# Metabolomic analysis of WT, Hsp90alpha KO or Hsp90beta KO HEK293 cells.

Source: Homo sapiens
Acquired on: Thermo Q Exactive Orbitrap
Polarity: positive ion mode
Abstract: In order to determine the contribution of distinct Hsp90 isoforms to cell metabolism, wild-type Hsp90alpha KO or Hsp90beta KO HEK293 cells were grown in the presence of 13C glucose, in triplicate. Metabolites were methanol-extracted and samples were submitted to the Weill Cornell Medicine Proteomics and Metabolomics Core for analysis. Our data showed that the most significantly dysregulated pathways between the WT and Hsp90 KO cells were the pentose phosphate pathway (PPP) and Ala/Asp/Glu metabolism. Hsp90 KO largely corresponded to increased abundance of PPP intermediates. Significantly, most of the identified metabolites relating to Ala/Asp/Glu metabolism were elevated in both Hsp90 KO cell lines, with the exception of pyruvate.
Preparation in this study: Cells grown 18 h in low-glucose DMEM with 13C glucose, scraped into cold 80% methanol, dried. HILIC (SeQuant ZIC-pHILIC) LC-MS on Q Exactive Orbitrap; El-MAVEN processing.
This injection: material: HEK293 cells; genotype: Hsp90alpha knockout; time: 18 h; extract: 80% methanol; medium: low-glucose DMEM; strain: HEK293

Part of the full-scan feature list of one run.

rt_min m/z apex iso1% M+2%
9.96 194.117 7.1e4 - -
9.96 200.023 6.5e4 - -
9.96 118.123 6.5e4 - -
9.96 202.123 5.8e4 - -
9.96 97.040 5.6e4 - -
9.96 98.984 5.2e4 - -
9.96 103.050 3.2e4 - -
9.98 169.986 2.1e5 - -
9.98 366.043 1.8e5 - -
9.98 304.161 1.7e5 - -
9.98 310.120 1.7e5 - -
9.98 257.023 1.6e5 - -
9.98 230.186 8.5e4 - -
9.98 404.020 8.3e4 - -
9.98 321.016 7.1e4 - -
9.98 155.081 6.9e4 - -
9.98 82.048 6.6e4 - -
9.98 333.086 6.2e4 - -
9.98 481.092 6.2e4 - -
9.98 162.076 6.1e4 - -
9.98 541.050 5.8e4 - -
9.98 392.046 5.5e4 - -
9.98 211.012 3.0e4 - -
9.98 628.088 2.9e4 - -
9.98 229.227 2.9e4 - -
10.00 365.104 3.7e5 - -
10.00 382.038 3.0e5 - -
10.00 447.121 1.1e5 - -
10.00 344.061 1.0e5 - -
10.00 154.097 8.8e4 - -
10.00 314.238 7.8e4 - -
10.00 594.116 7.1e4 - -
10.00 144.138 6.0e4 - -
10.00 139.086 5.9e4 - -
10.00 259.190 5.6e4 - -
10.00 117.102 5.3e4 - -
10.00 158.117 5.3e4 - -
10.00 220.093 5.2e4 - -
10.00 75.100 4.8e4 - -
10.00 236.113 4.4e4 - -
10.00 232.118 4.4e4 - -
10.00 247.166 4.2e4 - -
10.02 469.076 3.2e5 16 17
10.02 507.053 1.6e5 - -
10.02 741.086 1.3e5 - -
10.02 219.046 1.3e5 - -
10.02 111.026 1.1e5 - -
10.02 151.054 8.8e4 - -
10.02 398.003 7.3e4 - -
10.02 420.015 6.7e4 - -
10.02 195.122 6.6e4 - -
10.02 125.107 6.0e4 - -
10.02 158.037 5.3e4 - -
10.02 186.185 4.7e4 - -
10.02 373.321 4.6e4 - -
10.02 126.128 4.2e4 - -
10.04 360.055 3.0e5 - -
10.04 594.090 2.2e5 - -
10.04 795.058 1.1e5 - -
10.04 142.122 9.8e4 - -
10.04 452.142 9.6e4 - -
10.04 111.024 7.4e4 - -
10.04 189.030 7.2e4 - -
10.04 252.117 7.1e4 - -
10.04 731.120 5.5e4 - -
10.04 140.107 5.5e4 - -
10.04 247.075 5.2e4 - -
10.04 572.135 5.1e4 - -
10.04 158.096 4.9e4 - -
10.04 153.066 4.5e4 - -
10.04 400.028 3.9e4 - -
10.06 757.081 2.0e5 - -
10.06 487.065 1.6e5 - -
10.06 697.149 1.4e5 - -
10.06 507.120 1.0e5 - -
10.06 130.123 8.9e4 - -
10.06 719.104 8.7e4 - -
10.06 759.078 6.7e4 - -
10.06 138.579 6.1e4 - -
10.06 126.074 5.9e4 - -
10.06 844.118 5.7e4 - -
10.06 159.157 5.0e4 - -
10.06 531.119 4.9e4 - -
10.06 111.092 4.7e4 - -
10.06 168.065 4.4e4 - -
10.06 146.980 4.4e4 - -
10.06 176.092 4.0e4 - -
10.08 735.099 3.5e5 18 41
10.08 775.072 1.5e5 - -
10.08 116.107 1.4e5 - -
10.08 985.128 1.2e5 - -
10.08 195.088 9.6e4 - -
10.08 506.125 8.1e4 - -
10.08 197.165 6.9e4 - -
10.08 278.145 6.7e4 - -
10.08 99.055 5.9e4 - -
10.08 167.081 5.8e4 - -
10.08 146.165 5.8e4 - -
10.08 172.152 5.3e4 - -
10.08 124.076 5.2e4 - -
10.08 137.046 5.0e4 - -
10.08 151.086 4.9e4 - -
10.08 127.050 4.9e4 - -
10.08 164.143 4.3e4 - -
10.08 536.165 4.0e4 - -
10.10 495.109 3.0e5 - -
10.10 860.114 1.9e5 33 37
10.10 620.123 1.6e5 - -
10.10 745.137 1.0e5 - -
10.10 117.074 4.8e4 - -
10.12 126.028 2.8e5 - -
10.12 166.097 1.5e5 - -
10.12 172.097 1.2e5 - -
10.12 247.129 1.0e5 - -
10.12 794.130 8.6e4 - -
10.12 265.111 7.8e4 - -
10.12 215.157 7.3e4 - -
10.12 110.060 7.2e4 - -
10.12 213.142 6.5e4 - -
10.12 246.022 6.4e4 - -
10.14 222.107 3.7e5 - -
10.14 171.113 2.6e5 - -
10.14 108.011 2.5e5 - -
10.14 207.097 2.4e5 - -
10.14 103.086 1.7e5 - -
10.14 204.087 1.7e5 - -
10.14 111.055 1.6e5 - -
10.14 397.105 1.5e5 - -
10.14 170.092 1.4e5 - -
10.14 143.046 1.3e5 - -
10.14 114.055 1.3e5 - -
10.14 649.131 1.2e5 - -
10.14 276.155 1.2e5 - -
10.14 80.964 1.2e5 - -
10.14 154.731 1.2e5 - -
10.14 302.145 1.0e5 - -
10.14 544.102 9.9e4 - -
10.15 772.149 4.0e5 30 -
10.15 127.019 3.5e5 - -
10.15 272.091 3.2e5 - -
10.15 897.163 2.3e5 59 -
10.15 308.090 1.8e5 - -
10.15 264.107 1.5e5 - -
10.15 378.047 1.4e5 - -
10.15 234.097 9.4e4 - -
10.17 270.127 3.9e5 - -
10.17 147.059 3.4e5 - -
10.17 751.094 3.2e5 - -
10.17 590.113 3.1e5 - -
10.17 240.117 2.9e5 - -
10.17 195.097 2.6e5 - -
10.17 130.040 2.4e5 - -
10.17 147.051 2.3e5 - -
10.17 715.127 2.0e5 - -
10.17 190.119 2.0e5 - -
10.17 840.141 1.8e5 - -
10.17 145.044 1.7e5 - -
10.17 100.920 1.6e5 - -
10.17 876.107 1.5e5 - -
10.17 149.515 1.4e5 - -
10.17 164.784 1.4e5 - -
10.17 393.077 1.3e5 - -
10.17 75.031 1.1e5 - -
10.17 643.106 5.9e4 - -
10.19 465.099 3.5e5 - -
10.19 130.059 2.7e5 - -
10.19 152.164 2.7e5 - -
10.19 173.883 2.5e5 - -
10.19 200.607 2.3e5 - -
10.19 126.029 2.1e5 - -
10.19 134.273 2.0e5 - -
10.19 112.427 1.9e5 - -
10.19 144.695 1.5e5 - -
10.19 253.040 6.8e4 - -
10.21 781.083 3.3e5 - -
10.21 142.238 2.8e5 - -
10.21 252.040 2.1e5 - -
10.21 648.061 1.5e5 - -
10.21 91.093 6.3e4 - -
10.23 287.135 4.0e5 - -
10.23 503.061 2.4e5 - -
10.23 108.011 1.8e5 - -
10.23 261.138 1.7e5 - -
10.23 85.052 1.7e5 - -
10.23 393.874 1.6e5 - -
10.23 146.833 1.4e5 - -
10.23 791.067 8.1e4 - -
10.23 265.263 7.7e4 - -
10.23 147.322 7.5e4 - -
10.23 294.149 6.5e4 - -
10.25 393.050 3.6e5 - -
10.25 103.799 2.7e5 - -
10.25 79.228 1.9e5 - -
10.25 723.051 1.7e5 - -
10.25 102.091 1.7e5 - -
10.25 200.007 9.2e4 - -
10.25 168.900 8.2e4 - -
10.25 79.005 7.9e4 - -
10.25 79.449 7.8e4 - -
10.25 78.784 7.3e4 - -
10.25 419.552 5.4e4 - -
10.27 553.058 3.9e5 - -
10.27 721.054 3.6e5 - -
10.27 151.090 2.7e5 - -
10.27 287.043 2.4e5 - -
10.27 283.049 2.2e5 - -
10.27 150.084 2.0e5 - -
10.27 181.037 2.0e5 - -
10.27 442.059 1.9e5 - -
10.27 605.061 1.7e5 - -
10.27 129.223 1.2e5 - -
10.27 216.129 9.1e4 - -
10.27 74.023 8.7e4 - -
10.27 79.672 6.7e4 - -
10.27 872.076 6.6e4 - -
10.29 391.053 3.6e5 - -
10.29 497.059 2.9e5 - -
10.29 100.076 2.1e5 - -
10.29 79.006 1.6e5 - -
10.29 344.041 1.6e5 - -
10.29 556.053 1.5e5 - -
10.29 93.560 1.4e5 - -
10.29 253.646 6.7e4 - -
10.31 86.060 3.4e5 - -
10.31 554.056 3.2e5 - -
10.31 551.061 2.8e5 - -
10.31 365.112 2.0e5 - -
10.31 101.060 1.8e5 - -
10.31 395.047 1.7e5 - -
10.31 79.450 1.6e5 - -
10.31 660.062 1.5e5 - -
10.31 389.055 1.4e5 - -
10.31 128.071 1.4e5 - -
10.31 172.073 8.3e4 - -
10.33 87.044 2.4e5 - -
10.33 501.051 1.9e5 - -
10.33 718.057 1.9e5 - -
10.33 450.047 1.5e5 - -
10.33 795.058 1.3e5 - -
10.33 495.062 1.1e5 - -
10.33 720.054 1.0e5 - -
10.35 384.125 2.6e5 - -
10.35 555.055 2.1e5 - -
10.35 283.121 1.9e5 - -
10.35 607.058 1.4e5 - -
10.35 292.102 1.4e5 - -
10.35 662.060 1.3e5 - -
10.35 362.101 1.0e5 - -
10.35 873.074 9.8e4 - -
10.35 603.063 9.8e4 - -
10.35 161.092 9.4e4 - -
10.35 656.069 7.7e4 - -
10.37 144.982 1.8e5 - -
10.37 550.062 1.8e5 - -
10.37 152.049 1.6e5 - -
10.37 525.043 9.9e4 - -
10.37 290.142 9.9e4 - -
10.37 339.048 8.3e4 - -
10.37 209.987 7.4e4 - -
10.37 290.134 7.1e4 - -
10.39 274.092 2.6e5 - -
10.39 198.010 2.5e5 - -
10.39 170.048 1.6e5 - -
10.39 330.009 1.4e5 - -
10.39 413.997 1.1e5 - -
10.39 381.115 1.1e5 - -
10.39 136.076 1.1e5 - -
10.39 503.050 1.0e5 - -
10.39 78.784 5.2e4 - -
10.41 78.045 3.4e5 - -
10.41 310.113 3.0e5 - -
10.41 156.984 9.0e4 - -
10.41 150.000 8.9e4 - -
10.41 545.029 7.4e4 - -
10.41 876.068 5.9e4 - -
10.41 972.345 5.0e4 - -
10.41 400.028 4.2e4 - -
10.41 128.143 3.1e4 - -
10.43 135.067 2.5e5 - -
10.43 420.014 2.0e5 - -
10.43 168.044 1.2e5 - -
10.43 211.012 1.1e5 - -
10.43 295.000 1.1e5 - -
10.43 143.081 8.3e4 - -
10.43 263.146 8.1e4 - -
10.43 332.094 7.4e4 - -
10.43 228.044 3.7e4 - -
10.45 72.081 3.0e5 - -
10.45 300.138 2.9e5 - -
10.45 189.030 1.9e5 - -
10.45 365.104 1.8e5 - -
10.45 151.071 1.7e5 - -
10.45 246.022 1.6e5 - -
10.45 273.018 1.4e5 - -
10.45 405.104 1.3e5 - -
10.45 451.082 1.2e5 - -
10.45 130.123 1.1e5 - -
10.45 84.081 9.8e4 - -
10.45 151.047 9.1e4 - -
10.45 149.071 8.0e4 - -
10.45 185.032 7.5e4 - -
10.45 385.128 5.6e4 - -
10.45 272.091 4.3e4 - -
10.45 252.117 3.1e4 - -
10.47 310.120 2.0e5 - -
10.47 317.054 1.3e5 - -
10.47 314.134 1.3e5 - -
10.47 195.088 1.2e5 - -
10.47 191.040 1.1e5 - -
10.47 136.071 1.1e5 - -
10.47 116.034 1.0e5 - -
10.47 180.086 9.4e4 - -
10.47 173.083 8.5e4 - -
10.47 233.066 7.9e4 - -
10.47 204.134 7.4e4 - -
10.47 124.076 7.1e4 - -
10.47 99.055 7.0e4 - -
10.47 213.142 3.8e4 - -
10.47 92.075 3.6e4 - -
10.49 192.039 3.8e5 - -
10.49 318.129 3.3e5 10 -
10.49 186.107 2.4e5 - -
10.49 333.176 1.9e5 - -
10.49 295.072 1.8e5 - -
10.49 171.055 1.3e5 - -
10.49 158.081 1.3e5 - -
10.49 963.279 1.2e5 - -
10.49 210.089 1.2e5 - -
10.49 325.127 1.2e5 - -
10.49 391.193 1.0e5 - -
10.49 936.126 1.0e5 - -
10.49 189.087 8.9e4 - -
10.49 107.070 8.8e4 - -
10.49 258.075 7.5e4 - -
10.49 134.058 7.3e4 - -
10.49 230.045 6.8e4 - -
10.49 199.056 6.8e4 - -
10.49 286.601 6.6e4 - -
10.49 212.090 3.8e4 - -
10.49 142.050 3.6e4 - -
10.49 800.621 3.5e4 - -
10.51 811.112 2.7e5 36 -
10.51 222.055 2.5e5 - -
10.51 87.055 2.4e5 - -
10.51 914.146 2.1e5 49 -
10.51 246.156 1.5e5 - -
10.51 295.095 1.1e5 - -
10.51 140.002 9.9e4 - -
10.51 157.061 9.3e4 - -
10.51 150.058 8.4e4 - -
10.51 393.161 7.2e4 - -
10.51 265.085 7.1e4 - -
10.51 125.090 6.8e4 - -
10.51 215.157 6.7e4 - -
10.51 147.030 6.1e4 - -
10.51 225.053 3.9e4 - -
10.51 304.100 3.5e4 - -
10.53 333.063 2.3e5 57 -
10.53 77.036 1.6e5 - -
10.53 156.070 1.1e5 - -
10.53 154.097 9.7e4 - -
10.53 542.067 8.9e4 - -
10.53 83.483 8.2e4 - -
10.53 118.061 8.0e4 - -
10.53 748.604 7.4e4 87 -
10.53 387.198 7.0e4 - -
10.53 740.623 5.9e4 - -
10.53 311.124 3.3e4 - -
10.53 195.874 3.1e4 - -
10.55 130.061 3.6e5 - -
10.55 363.187 2.5e5 - -
10.55 833.165 1.6e5 33 -
10.55 96.044 1.3e5 - -
10.55 738.115 1.2e5 71 -
10.55 794.147 1.2e5 28 -
10.55 146.980 1.0e5 - -
10.55 137.071 1.0e5 - -
10.55 288.119 1.0e5 - -
10.55 206.077 9.9e4 - -
10.55 368.156 9.4e4 - -
10.55 170.092 9.4e4 - -
10.55 800.121 8.4e4 - -
10.55 74.346 8.4e4 - -
10.55 350.120 7.9e4 - -
10.55 175.119 7.9e4 - -
10.55 154.016 7.5e4 - -
10.55 260.114 7.0e4 - -
10.55 325.023 5.9e4 - -
10.55 127.050 5.9e4 - -
10.57 233.113 2.1e5 - -
10.57 479.246 2.0e5 - -
10.57 73.901 1.1e5 - -
10.57 385.113 9.6e4 - -
10.57 124.059 9.3e4 - -
10.57 726.623 8.3e4 - -
10.57 260.089 8.1e4 - -
10.57 156.071 7.2e4 - -
10.57 683.089 5.6e4 - -
10.57 223.075 4.5e4 - -
10.57 690.111 3.1e4 - -
